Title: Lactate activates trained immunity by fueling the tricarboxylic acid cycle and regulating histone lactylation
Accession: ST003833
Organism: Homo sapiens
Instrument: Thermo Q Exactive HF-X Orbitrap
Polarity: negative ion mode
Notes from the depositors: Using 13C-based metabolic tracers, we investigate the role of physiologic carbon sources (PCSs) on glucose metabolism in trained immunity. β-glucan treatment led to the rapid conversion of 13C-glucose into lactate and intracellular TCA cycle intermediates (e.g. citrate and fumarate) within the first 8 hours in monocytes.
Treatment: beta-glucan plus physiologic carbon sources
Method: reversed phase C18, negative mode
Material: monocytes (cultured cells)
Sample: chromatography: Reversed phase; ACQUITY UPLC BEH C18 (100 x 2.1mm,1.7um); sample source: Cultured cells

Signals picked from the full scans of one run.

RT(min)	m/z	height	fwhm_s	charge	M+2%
1.88	542.1426	2.7e4	15	-	-
1.88	218.0491	1.7e4	16	-	-
1.88	135.0300	1.4e4	14	-	-
1.89	330.0690	1.7e5	10	1	2
1.89	544.1428	2.2e4	18	-	-
1.89	197.0429	1.4e4	19	-	-
1.89	265.1483	1.3e4	22	-	-
1.89	265.0578	1.3e4	13	-	-
1.91	120.9012	2.4e5	2	-	-
1.91	365.0501	4.6e4	35	-	-
1.92	94.9806	8.2e4	5	-	-
1.92	557.1365	2.3e4	23	1	-
1.93	92.0254	3.9e4	2	-	-
1.94	112.0517	1.4e5	5	-	-
1.95	164.8910	2.2e5	11	-	-
1.95	136.0346	1.1e5	4	-	-
1.95	146.9387	1.1e5	13	-	-
1.95	430.9743	9.0e4	10	-	-
1.95	122.8983	7.7e4	11	-	-
1.95	222.8972	6.1e4	11	-	-
1.95	224.8942	5.9e4	11	-	-
1.95	145.0507	5.6e4	4	-	-
1.95	135.0442	4.8e4	6	1	-
1.95	226.8913	2.0e4	11	-	-
1.95	295.9511	1.8e4	10	-	-
1.95	324.7979	1.6e4	8	-	-
1.95	151.0514	1.1e4	18	-	-
1.96	326.7950	1.2e4	8	-	-
1.97	145.0507	5.4e4	6	-	-
1.99	134.0502	1.9e4	10	-	-
2.00	432.9714	2.8e4	10	-	-
2.00	166.8881	2.4e4	11	-	-
2.00	537.1588	1.3e4	14	-	-
2.00	857.1578	1.2e4	6	1	-
2.00	166.9838	1.1e4	11	-	-
2.01	94.9806	7.4e4	4	-	-
2.01	163.8974	1.5e4	8	-	-
2.01	266.7762	1.2e4	7	3	-
2.03	428.9773	9.2e4	10	1	-
2.03	92.0254	4.9e4	8	-	-
